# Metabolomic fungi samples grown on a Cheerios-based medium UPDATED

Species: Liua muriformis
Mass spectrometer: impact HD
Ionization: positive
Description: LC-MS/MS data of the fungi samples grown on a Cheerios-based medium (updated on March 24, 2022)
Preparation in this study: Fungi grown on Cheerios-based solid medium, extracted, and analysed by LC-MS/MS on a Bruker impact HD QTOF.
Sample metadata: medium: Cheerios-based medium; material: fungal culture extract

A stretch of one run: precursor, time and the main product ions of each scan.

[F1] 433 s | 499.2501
{"mass": [121.0625, 123.0404, 137.0557, 163.0716, 177.0860, 179.0660, 179.1030, 181.0820, 195.0993, 197.0776, 207.0976, 209.0755, 211.0919, 221.1173, 223.0938, 225.0735, 235.1302, 237.1096, 239.0915, 251.1274, 253.1062, 255.1190, 267.1223, 295.1501, 311.1485, 325.1574, 367.1695, 499.2480],
 "height": [2712, 9999, 5097, 1324, 1437, 1715, 1352, 5786, 3200, 3730, 1520, 2888, 1611, 1966, 2746, 1269, 2218, 4587, 1465, 2844, 2378, 2413, 1471, 1841, 1346, 1471, 2099, 1730]}

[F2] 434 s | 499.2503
{"mass": [121.0615, 123.0404, 137.0553, 139.0725, 165.0523, 177.0876, 179.0672, 179.1019, 181.0827, 193.0830, 195.0979, 197.0774, 209.0773, 221.1116, 223.0946, 235.1294, 237.1104, 239.0864, 251.1230, 253.1036, 253.1409, 255.1221, 271.1138, 295.1512, 309.1667, 369.1920, 497.2355, 497.2668],
 "height": [3115, 9999, 6450, 2863, 2295, 2829, 4753, 3300, 7660, 2885, 4917, 4426, 5302, 2383, 5029, 3935, 4982, 2502, 3476, 5146, 3618, 5117, 2469, 4306, 2754, 2438, 2973, 2917]}

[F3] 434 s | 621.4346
{"mass": [121.0595, 123.0403, 137.0552, 181.0813, 183.0605, 193.0842, 195.0971, 197.0760, 209.0766, 221.1131, 235.1281, 237.1068, 255.1210, 271.1145, 293.1330, 307.1512, 313.1630, 323.1473, 329.1554, 351.1814, 353.1562, 365.1933, 381.1850, 539.9998, 565.3663, 619.3008, 619.4237, 621.4340],
 "height": [251, 967, 376, 367, 374, 271, 343, 317, 527, 331, 278, 304, 413, 262, 284, 351, 350, 390, 546, 298, 314, 323, 380, 390, 693, 331, 2756, 9999]}

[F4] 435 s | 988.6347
{"mass": [932.5691, 933.5831, 986.6194, 988.6350],
 "height": [125, 87, 861, 9999]}

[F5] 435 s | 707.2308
{"mass": [123.0393, 137.0584, 163.0744, 179.0687, 181.0826, 193.0847, 195.0988, 197.0771, 209.0756, 211.0940, 223.0949, 235.0932, 251.1266, 255.1203, 307.1578, 323.1438, 325.1606, 329.1592, 403.1997, 676.1865, 677.1868, 678.1834, 690.2062, 691.2119, 692.2025, 704.2198, 705.2166, 707.2314],
 "height": [176, 94, 83, 55, 146, 99, 63, 116, 65, 73, 74, 58, 57, 151, 68, 61, 64, 118, 56, 61, 270, 65, 58, 59, 167, 152, 917, 9999]}

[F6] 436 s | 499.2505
{"mass": [121.0615, 123.0403, 137.0555, 177.0873, 179.0674, 179.1031, 181.0816, 193.0824, 195.0982, 197.0768, 209.0772, 221.1120, 223.0976, 235.1332, 237.1077, 249.1441, 251.1248, 253.1028, 253.1407, 255.1186, 267.1231, 269.1328, 295.1502, 309.1689, 311.1456, 369.1879, 497.2671, 499.2479],
 "height": [3430, 9999, 2531, 1666, 2627, 2636, 5600, 4726, 2778, 3491, 2204, 1693, 2116, 2459, 3535, 2116, 1860, 2768, 2037, 4770, 2380, 1860, 3642, 1693, 2231, 1710, 2469, 2805]}

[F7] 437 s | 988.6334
{"mass": [237.1126, 253.1016, 932.5677, 933.5759, 986.6175, 988.6324],
 "height": [58, 53, 215, 58, 2096, 9999]}

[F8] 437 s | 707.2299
{"mass": [123.0400, 137.0559, 179.1025, 181.0818, 195.0982, 197.0769, 209.0757, 211.0909, 221.1151, 223.0941, 237.1058, 251.1247, 255.1200, 277.1441, 295.1161, 295.1498, 307.1493, 323.1454, 329.1555, 351.1819, 381.1864, 403.1917, 677.1781, 678.1985, 692.2044, 704.2201, 705.2137, 707.2303],
 "height": [186, 241, 97, 92, 111, 97, 84, 128, 103, 81, 102, 89, 200, 86, 89, 91, 105, 86, 130, 96, 88, 105, 284, 118, 147, 246, 984, 9999]}

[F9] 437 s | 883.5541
{"mass": [123.0409, 137.0548, 179.0639, 181.0802, 195.0983, 197.0786, 209.0750, 211.0900, 237.1083, 251.1250, 253.1015, 267.1230, 269.1354, 295.1513, 309.1306, 369.1904, 397.1808, 399.1969, 423.1968, 441.2038, 461.2392, 467.2222, 469.2432, 827.4811, 828.4986, 881.5410, 881.6230, 883.5548],
 "height": [297, 216, 131, 188, 128, 203, 100, 161, 126, 124, 172, 129, 128, 234, 112, 129, 119, 138, 112, 121, 101, 130, 115, 166, 102, 773, 417, 9999]}

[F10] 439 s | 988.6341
{"mass": [123.0393, 137.0575, 181.0842, 193.0770, 195.0937, 209.0808, 211.0957, 223.0929, 237.1190, 251.1239, 253.1058, 255.1221, 339.1265, 349.1583, 407.2395, 459.2134, 471.2153, 495.2511, 513.2691, 515.2497, 551.2735, 553.2692, 557.2838, 932.5722, 933.5630, 986.5142, 986.6190, 988.6331],
 "height": [167, 145, 195, 88, 91, 99, 147, 104, 87, 139, 93, 125, 94, 87, 91, 118, 107, 97, 97, 94, 94, 89, 161, 130, 150, 124, 3925, 9999]}

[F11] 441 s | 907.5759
{"mass": [123.0402, 137.0552, 181.0800, 183.0597, 193.0817, 195.0948, 197.0764, 209.0784, 221.1143, 235.1318, 237.1101, 255.1215, 271.1169, 323.1405, 325.1598, 395.1731, 415.2069, 443.2295, 460.2212, 461.2408, 499.2542, 501.2309, 849.5081, 851.5151, 852.5182, 905.4575, 905.5628, 907.5759],
 "height": [169, 287, 85, 77, 117, 129, 126, 119, 76, 95, 117, 91, 73, 79, 93, 82, 109, 91, 95, 74, 75, 83, 111, 189, 120, 120, 2612, 9999]}

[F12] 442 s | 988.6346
{"mass": [123.0397, 124.0427, 181.0832, 193.0819, 195.0999, 197.0765, 209.0781, 211.0939, 237.1076, 253.1020, 253.1425, 255.1186, 267.1264, 293.1326, 295.1462, 351.1714, 367.1781, 443.2207, 469.2094, 499.2632, 513.2271, 515.2412, 557.2945, 571.2710, 593.2892, 986.4626, 986.6129, 988.6380],
 "height": [1265, 397, 1427, 1004, 773, 978, 854, 444, 1055, 496, 615, 645, 414, 722, 760, 423, 440, 423, 380, 461, 534, 414, 517, 619, 367, 389, 1828, 9999]}

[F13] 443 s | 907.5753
{"mass": [121.0594, 123.0386, 137.0560, 179.0624, 181.0828, 193.0824, 195.0974, 197.0779, 211.0936, 221.1137, 223.0912, 251.0914, 251.1296, 265.1391, 295.1463, 307.1514, 310.1805, 313.1270, 329.1570, 385.1840, 451.2271, 471.2234, 777.4278, 851.5118, 852.5225, 905.4729, 905.5602, 907.5767],
 "height": [64, 191, 130, 69, 125, 76, 77, 69, 94, 68, 90, 88, 66, 73, 69, 61, 59, 69, 99, 65, 69, 68, 75, 163, 103, 86, 2019, 9999]}

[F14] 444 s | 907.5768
{"mass": [123.0403, 179.0713, 181.0829, 195.0978, 197.0787, 209.0775, 211.0943, 223.0899, 251.1237, 253.1010, 255.1200, 267.1186, 271.1164, 283.1137, 295.1475, 311.1503, 351.1817, 415.2001, 453.2109, 459.2176, 483.2263, 851.5097, 852.5151, 905.5585, 907.5764],
 "height": [197, 54, 88, 93, 63, 95, 60, 72, 72, 61, 107, 55, 102, 58, 59, 55, 51, 58, 65, 51, 56, 245, 207, 407, 9999]}

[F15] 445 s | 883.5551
{"mass": [123.0399, 181.0841, 193.0812, 195.0980, 197.0787, 209.0791, 235.1295, 237.1087, 239.0920, 253.1044, 255.1183, 267.1227, 269.1340, 279.1531, 369.1877, 385.1703, 395.1656, 395.2038, 403.1943, 427.1932, 427.2270, 459.2323, 487.2283, 499.2520, 827.4965, 828.4847, 881.5389, 883.5560],
 "height": [225, 82, 104, 85, 87, 183, 84, 80, 78, 82, 96, 69, 95, 81, 84, 99, 70, 89, 67, 83, 72, 92, 67, 66, 229, 148, 146, 9999]}

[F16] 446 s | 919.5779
{"mass": [137.0561, 197.0777, 863.5182, 864.5175, 919.5761],
 "height": [53, 65, 261, 110, 9999]}

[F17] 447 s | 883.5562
{"mass": [123.0399, 181.0815, 183.0634, 195.0998, 197.0756, 209.0786, 223.0930, 237.1091, 251.0879, 253.1074, 255.1217, 269.1361, 307.1539, 339.1768, 353.1989, 355.2131, 369.1922, 403.1916, 427.1932, 453.2062, 461.2506, 493.2281, 495.2538, 827.4945, 828.5006, 881.4399, 881.5418, 883.5557],
 "height": [213, 209, 88, 101, 192, 173, 100, 126, 73, 133, 114, 76, 113, 95, 74, 87, 88, 95, 74, 85, 76, 81, 82, 240, 135, 103, 197, 9999]}

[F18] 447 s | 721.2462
{"mass": [123.0406, 137.0556, 181.0813, 183.0604, 193.0830, 195.0980, 197.0770, 209.0775, 211.0914, 223.0931, 237.1066, 251.1270, 255.1195, 267.1222, 283.1104, 295.1467, 313.1615, 329.1555, 339.1381, 341.1541, 369.1915, 385.1841, 397.1793, 415.1902, 691.1967, 706.2210, 719.3809, 721.2476],
 "height": [1463, 792, 508, 367, 391, 744, 671, 695, 383, 558, 564, 482, 804, 355, 583, 435, 357, 464, 409, 476, 387, 534, 345, 439, 333, 597, 403, 9999]}

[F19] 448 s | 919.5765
{"mass": [863.5116, 864.5156, 919.5761],
 "height": [266, 106, 9999]}

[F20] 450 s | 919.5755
{"mass": [123.0404, 266.1456, 279.1546, 863.5139, 864.5186, 917.6175, 919.5755],
 "height": [74, 82, 87, 297, 75, 57, 9999]}

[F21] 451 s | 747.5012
{"mass": [121.0599, 123.0408, 137.0568, 179.0689, 179.1053, 181.0813, 183.0606, 193.0806, 195.0973, 197.0782, 209.0795, 223.0955, 237.1075, 251.1240, 255.1190, 267.1204, 283.1118, 295.1534, 329.1567, 341.1569, 385.1821, 387.1997, 401.1786, 691.4443, 745.3943, 745.4871, 745.5870, 747.5021],
 "height": [157, 312, 228, 130, 152, 207, 167, 134, 283, 213, 149, 174, 195, 183, 366, 223, 148, 139, 212, 150, 288, 260, 157, 531, 180, 1471, 155, 9999]}

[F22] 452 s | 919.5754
{"mass": [123.0388, 137.0559, 181.0817, 183.0585, 197.0766, 239.0865, 253.1044, 267.1234, 281.1046, 309.1340, 339.1384, 343.1682, 351.1747, 387.1978, 483.2484, 485.2277, 499.2446, 789.4421, 863.5115, 864.5191, 917.6229, 919.5748],
 "height": [133, 111, 162, 50, 117, 67, 69, 52, 53, 56, 55, 52, 52, 68, 54, 59, 65, 79, 270, 128, 84, 9999]}

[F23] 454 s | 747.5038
{"mass": [123.0406, 137.0564, 165.0522, 181.0807, 183.0613, 195.0974, 197.0784, 209.0743, 211.0956, 237.1086, 253.1404, 255.1151, 267.1184, 295.1505, 329.1565, 353.1561, 371.1680, 385.1837, 387.1995, 403.1951, 415.1920, 425.2176, 443.2256, 691.4362, 692.4429, 693.4563, 745.4813, 747.5020],
 "height": [482, 341, 158, 254, 143, 186, 202, 187, 191, 278, 157, 256, 180, 140, 383, 218, 143, 318, 405, 192, 173, 169, 236, 258, 155, 248, 709, 9999]}

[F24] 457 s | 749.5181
{"mass": [123.0403, 137.0561, 181.0834, 183.0622, 193.0819, 195.0986, 197.0759, 209.0753, 211.0927, 222.1169, 223.0946, 237.1065, 255.1204, 267.1188, 269.1355, 295.1545, 313.1588, 329.1543, 341.1590, 385.1807, 387.1985, 619.3814, 691.4484, 693.4510, 694.4698, 747.4017, 747.5015, 749.5179],
 "height": [426, 293, 125, 124, 134, 182, 391, 169, 191, 157, 166, 171, 342, 152, 197, 120, 142, 164, 205, 136, 250, 174, 184, 279, 170, 177, 2607, 9999]}

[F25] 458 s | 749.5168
{"mass": [123.0406, 164.0794, 179.0676, 179.1015, 181.0824, 193.0830, 195.1005, 197.0765, 205.0826, 223.0929, 251.0892, 253.1059, 255.1176, 267.1189, 313.1621, 329.1544, 341.1561, 385.1859, 387.1990, 395.1722, 403.1932, 441.2114, 687.4875, 693.4571, 694.4542, 747.4241, 747.5026, 749.5175],
 "height": [282, 160, 117, 154, 247, 122, 155, 114, 120, 211, 232, 184, 174, 144, 150, 148, 123, 113, 187, 112, 223, 129, 116, 341, 169, 150, 2160, 9999]}

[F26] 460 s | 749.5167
{"mass": [123.0400, 137.0560, 179.0674, 181.0813, 183.0620, 193.0808, 195.0967, 197.0761, 209.0750, 221.1120, 223.0937, 237.1067, 239.0854, 249.1104, 251.0912, 253.1055, 255.1193, 269.0999, 283.1197, 329.1570, 369.1889, 385.1812, 387.1978, 403.1976, 687.4807, 693.4528, 747.5031, 749.5177],
 "height": [625, 258, 181, 227, 173, 172, 379, 432, 335, 248, 264, 249, 190, 194, 337, 205, 502, 218, 190, 356, 244, 251, 243, 194, 211, 483, 2539, 9999]}

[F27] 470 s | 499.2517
{"mass": [121.0608, 123.0406, 124.0447, 125.0193, 137.0564, 177.0890, 179.0645, 179.1020, 181.0822, 183.0612, 193.0821, 195.0976, 197.0780, 207.0962, 209.0777, 221.1176, 223.0952, 235.1290, 237.1102, 238.1169, 251.1271, 253.1085, 255.1180, 267.1195, 295.1525, 367.1732, 497.2315, 499.2515],
 "height": [1953, 9999, 2303, 2123, 4768, 3269, 3393, 1905, 7460, 2095, 1933, 6010, 5707, 1886, 3137, 2805, 2881, 1961, 5922, 1876, 2407, 2293, 5405, 3830, 3508, 2076, 1981, 2749]}

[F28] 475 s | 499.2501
{"mass": [121.0601, 123.0400, 137.0558, 163.0695, 165.0530, 179.0653, 179.1055, 181.0829, 183.0626, 193.0817, 195.0975, 197.0775, 209.0759, 223.0930, 235.1275, 237.1093, 239.1246, 251.0887, 253.1003, 255.1216, 269.1359, 281.1392, 295.1532, 309.1317, 309.1655, 311.1476, 497.2431, 497.2761],
 "height": [2219, 9999, 4145, 2759, 1803, 1664, 2573, 5317, 2712, 2119, 3152, 3098, 1749, 2210, 2566, 4221, 1741, 2573, 2041, 6347, 1756, 1540, 3142, 1487, 1857, 1656, 2180, 1610]}

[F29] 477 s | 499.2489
{"mass": [123.0398, 137.0568, 153.0509, 163.0706, 164.0797, 165.0507, 177.0863, 179.0650, 181.0802, 183.0617, 193.0817, 195.0976, 197.0743, 207.0969, 209.0770, 211.0906, 223.0913, 235.0912, 235.1268, 237.1066, 251.1199, 253.1008, 255.1183, 267.1174, 295.1485, 369.1856, 497.2400, 499.2480],
 "height": [9999, 5829, 1998, 2162, 2676, 2303, 1954, 6015, 8822, 2575, 2052, 3679, 3723, 2358, 4453, 2314, 4082, 2314, 4475, 6865, 2259, 3330, 7836, 4148, 5795, 3012, 2226, 2641]}

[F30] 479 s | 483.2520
{"mass": [121.0615, 122.0945, 123.0392, 137.0546, 163.0693, 179.0655, 181.0825, 183.0597, 193.0830, 195.0985, 207.0949, 209.0772, 221.1168, 223.0908, 235.1266, 237.1072, 249.1050, 251.1218, 255.1197, 293.1370, 295.1519, 351.1774, 353.1536, 353.1881, 363.1796, 481.2328, 481.2755, 483.2513],
 "height": [2352, 6181, 9999, 5009, 3029, 3972, 6137, 2253, 3042, 6357, 2374, 3982, 4004, 5424, 3337, 7001, 2539, 2614, 2790, 2286, 5942, 2178, 2167, 1947, 1969, 2253, 2605, 4104]}
